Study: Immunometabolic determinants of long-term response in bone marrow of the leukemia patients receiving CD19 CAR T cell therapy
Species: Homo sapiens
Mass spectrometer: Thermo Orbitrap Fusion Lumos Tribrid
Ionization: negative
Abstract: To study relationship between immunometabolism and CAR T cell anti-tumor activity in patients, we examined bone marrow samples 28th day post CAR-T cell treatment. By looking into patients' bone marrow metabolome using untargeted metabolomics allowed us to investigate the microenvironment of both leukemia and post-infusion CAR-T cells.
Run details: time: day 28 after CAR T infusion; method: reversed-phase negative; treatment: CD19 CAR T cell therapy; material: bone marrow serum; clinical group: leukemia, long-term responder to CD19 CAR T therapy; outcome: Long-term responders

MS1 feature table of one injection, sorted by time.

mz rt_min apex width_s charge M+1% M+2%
465.3588 11.53 1.6e6 2 - - -
583.2564 11.58 2.2e7 3 1 39 7
605.2389 11.58 2.5e6 4 1 37 -
283.1086 11.58 1.6e6 3 - - -
539.4319 11.60 6.6e6 3 1 36 6
498.2897 11.61 3.1e6 23 - - -
591.4635 11.62 3.5e6 8 1 38 -
575.4681 11.62 2.2e6 6 - - -
475.3792 11.62 1.9e6 5 1 32 -
573.4525 11.62 1.7e6 5 - - -
499.3794 11.63 1.6e6 3 - - -
425.3640 11.64 1.7e7 3 1 27 -
473.3485 11.64 1.4e7 4 1 26 5
447.3475 11.64 4.7e6 4 1 28 -
369.1740 11.65 6.8e6 7 1 23 -
457.2267 11.65 5.9e6 4 1 34 -
501.3951 11.65 5.4e6 4 1 37 -
519.4055 11.65 3.5e6 5 1 39 -
393.2778 11.65 2.4e6 2 - - -
567.4629 11.65 2.1e6 10 1 32 -
403.3067 11.65 1.8e6 2 - - -
491.3744 11.69 3.0e6 4 1 37 -
425.3640 11.76 1.6e6 5 1 28 -
593.4790 11.79 1.2e7 12 1 40 -
573.4525 11.80 2.5e6 4 1 38 -
615.4611 11.80 1.8e6 12 1 38 -
178.9937 11.87 2.0e6 78 - - -
495.4057 11.88 5.0e6 5 1 33 -
455.0143 11.92 2.1e6 106 - - -
473.2828 11.93 2.1e6 17 1 28 -
487.0205 11.94 1.9e6 129 - - -
595.4948 12.12 1.4e7 12 1 40 9
617.4767 12.12 2.2e6 12 1 42 -
389.0047 12.21 1.7e6 77 - - -
605.4067 12.42 2.6e6 6 1 40 -
557.4575 12.58 4.6e6 4 1 38 -
374.9890 12.59 1.9e6 35 - - -
421.0116 12.59 1.8e6 72 - - -
453.0181 12.63 1.5e6 76 - - -
519.0267 12.66 2.0e6 45 - - -
297.1531 12.67 4.2e6 13 1 17 -
339.2000 12.67 2.3e6 17 - - -
440.9988 12.67 2.1e6 70 - - -
418.9961 12.67 1.7e6 110 - - -
515.0148 12.68 2.1e6 34 - - -
503.0152 12.68 1.8e6 36 - - -
481.0123 12.68 1.8e6 37 - - -
521.0058 12.68 1.6e6 28 - - -
488.9994 12.68 1.6e6 23 - - -
386.9890 12.68 1.6e6 19 - - -
473.0048 12.69 2.3e6 45 - - -
483.0086 12.69 2.2e6 68 - - -
537.0175 12.69 2.2e6 29 1 22 -
451.0023 12.69 2.1e6 76 - - -
439.0023 12.69 2.1e6 32 - - -
471.0086 12.69 2.0e6 35 - - -
500.9994 12.69 2.0e6 35 - - -
406.9958 12.69 1.9e6 29 - - -
468.9929 12.69 1.8e6 33 - - -
490.9956 12.69 1.8e6 25 - - -
531.0093 12.69 1.7e6 29 - - -
499.0030 12.69 1.7e6 32 - - -
579.0279 12.69 1.7e6 32 - - -
449.0060 12.69 1.7e6 55 - - -
466.9965 12.69 1.7e6 28 - - -
512.2687 12.70 4.6e6 8 1 28 -
505.0113 12.70 2.5e6 37 - - -
533.0056 12.70 2.0e6 32 - - -
565.0118 12.70 2.0e6 31 - - -
555.0082 12.70 2.0e6 23 - - -
569.0239 12.70 1.8e6 28 - - -
547.0215 12.70 1.8e6 37 - - -
523.0020 12.70 1.7e6 27 - - -
597.0187 12.70 1.7e6 25 - - -
513.0186 12.70 1.5e6 35 - - -
325.1845 12.71 6.2e6 15 1 19 -
595.4946 12.74 1.8e6 7 1 42 -
398.9368 12.78 2.3e6 5 - - -
587.0147 12.84 1.7e6 23 - - -
647.0155 12.85 1.6e6 20 - - -
507.3515 12.90 1.9e6 13 1 36 -
615.0090 12.90 1.6e6 20 - - -
549.0001 12.90 1.5e6 22 - - -
112.9856 12.91 1.0e7 28 - - -
619.0212 12.91 1.6e6 11 - - -
563.0157 12.91 1.5e6 28 - - -
297.1531 12.92 6.4e6 5 1 14 -
328.9039 12.95 1.5e6 2 - - -
558.7736 12.97 1.7e6 8 1 37 48
340.8596 12.98 2.0e7 7 - - -
192.9288 12.98 6.3e6 10 - - -
146.9234 12.98 5.9e6 9 1 4 41
344.8517 12.98 4.9e6 7 - - -
102.9335 12.98 3.8e6 9 - - -
194.9243 12.98 2.5e6 9 - - -
488.7904 12.99 6.2e6 6 - - -
148.9390 12.99 1.9e6 10 - - -
636.7215 12.99 1.8e6 5 - - -
104.9290 12.99 1.7e6 9 - - -
637.7196 13.00 5.2e6 5 - - -
490.7864 13.01 2.2e7 7 - - -
489.7885 13.01 1.5e7 7 - - -
639.7156 13.01 1.0e7 6 - - -
638.7177 13.01 9.1e6 6 - - -
640.7138 13.01 8.1e6 6 1 62 34
788.6443 13.01 4.7e6 5 - - -
787.6460 13.01 4.5e6 5 - - -
789.6424 13.01 3.9e6 5 1 70 43
786.6480 13.01 3.3e6 5 - - -
345.8504 13.01 2.1e6 8 - - -
341.8575 13.02 3.7e7 8 - - -
491.7843 13.02 1.7e7 7 - - -
343.8532 13.02 1.4e7 8 - - -
492.7824 13.02 9.4e6 7 1 48 21
297.8677 13.02 3.4e6 8 - - -
339.8561 13.02 2.3e6 8 - - -
338.8586 13.02 1.8e6 11 - - -
713.6458 13.02 1.5e6 5 - - -
147.9212 13.03 8.2e6 9 - - -
566.7125 13.03 3.0e6 6 1 57 23
564.7165 13.03 2.3e6 7 - - -
714.6438 13.03 1.7e6 5 - - -
342.8553 13.04 5.1e7 8 - - -
193.9267 13.04 7.7e6 10 1 3 -
565.7144 13.04 3.4e6 6 - - -
149.9368 13.05 7.3e6 9 1 3 -
298.8655 13.05 6.3e6 7 - - -
307.9074 13.06 2.0e6 6 - - -
332.8268 13.07 1.6e6 12 - - -
472.8136 13.08 2.6e6 5 1 36 11
471.8157 13.09 2.1e6 5 - - -
392.8379 13.10 4.3e6 11 - - -
323.8848 13.10 4.3e6 5 - - -
391.8399 13.10 2.9e6 13 - - -
322.8870 13.10 2.1e6 6 - - -
393.8358 13.10 1.7e6 13 - - -
174.9561 13.11 7.0e6 14 1 3 -
689.2613 13.14 3.2e6 10 1 59 18
643.2552 13.14 1.6e6 9 1 35 10
826.5608 13.15 7.3e6 14 - - -
688.2622 13.15 3.0e6 10 - - -
1035.6639 13.17 3.1e6 7 1 56 20
802.5605 13.17 1.7e6 14 1 52 -
540.3310 13.18 1.1e8 10 1 29 5
480.3097 13.18 3.0e7 10 1 26 4
827.5642 13.18 3.6e6 14 1 47 18
804.5760 13.18 3.5e6 14 1 49 13
830.5918 13.18 3.4e6 14 1 50 18
852.5754 13.18 2.6e6 15 1 52 -
608.3189 13.18 2.5e6 11 1 30 8
850.5605 13.18 1.8e6 14 1 53 -
568.3592 13.18 1.6e6 20 - - -
231.9317 13.22 3.5e6 20 - - -
230.9559 13.28 2.1e6 13 - - -
506.3251 13.32 5.5e6 11 1 29 -
566.3463 13.33 2.0e7 11 1 32 -
132.8678 13.38 1.5e6 6 - - -
180.9735 13.39 5.2e6 22 1 4 2
154.9742 13.39 3.4e6 20 - - -
206.9726 13.39 2.0e6 22 - - -
239.9030 13.42 1.7e6 21 - - -
132.8678 13.44 1.9e6 4 - - -
134.8653 13.45 1.6e6 14 - - -
190.9285 13.46 5.8e6 18 1 3 -
146.9386 13.46 4.4e6 19 1 3 -
336.8589 13.47 2.1e6 13 - - -
307.8561 13.48 2.9e6 16 - - -
352.8536 13.53 1.6e6 22 - - -
235.9261 13.56 1.2e7 26 - - -
225.8973 13.57 3.0e6 12 1 3 31
215.8684 13.57 2.1e6 11 - - -
129.9363 13.64 2.2e6 12 - - -
173.9262 13.64 1.7e6 12 - - -
116.9285 13.67 4.1e7 3 - - -
117.9284 13.70 6.7e6 6 - - -
117.9284 13.77 7.1e6 3 - - -
197.8081 13.79 1.7e7 2 1 2 48
195.8111 13.79 1.4e7 2 - - -
205.8398 13.79 4.4e6 3 - - -
207.8367 13.79 4.3e6 3 1 2 31
118.9267 13.79 2.2e6 10 - - -
201.8021 13.79 1.6e6 2 - - -
134.8946 13.82 3.4e6 17 - - -
116.9284 13.84 9.4e7 13 1 0 3
216.8537 13.84 1.3e7 6 - - -
117.9283 13.84 1.1e7 7 1 7 -
115.9209 13.84 5.5e6 19 - - -
114.9343 13.84 4.5e6 13 - - -
100.9336 13.84 4.4e6 18 - - -
261.8509 13.84 3.9e6 17 1 14 3
144.9235 13.84 3.6e6 19 - - -
316.7791 13.84 3.0e6 5 1 29 12
217.8539 13.84 2.8e6 5 1 4 5
287.7759 13.84 1.5e6 6 1 22 6
256.8464 13.84 1.5e6 9 - - -
132.9234 13.85 2.5e6 19 - - -
129.9364 13.92 1.6e6 19 - - -
145.9309 14.00 2.6e6 12 1 3 -
207.9311 14.02 2.3e6 47 - - -
352.8537 14.02 1.7e6 27 1 10 3
145.9309 14.07 2.5e6 31 1 2 -
225.8974 14.07 1.7e6 46 - - -
198.9364 14.59 9.5e6 59 - - -
170.9416 14.59 1.6e6 58 1 3 100
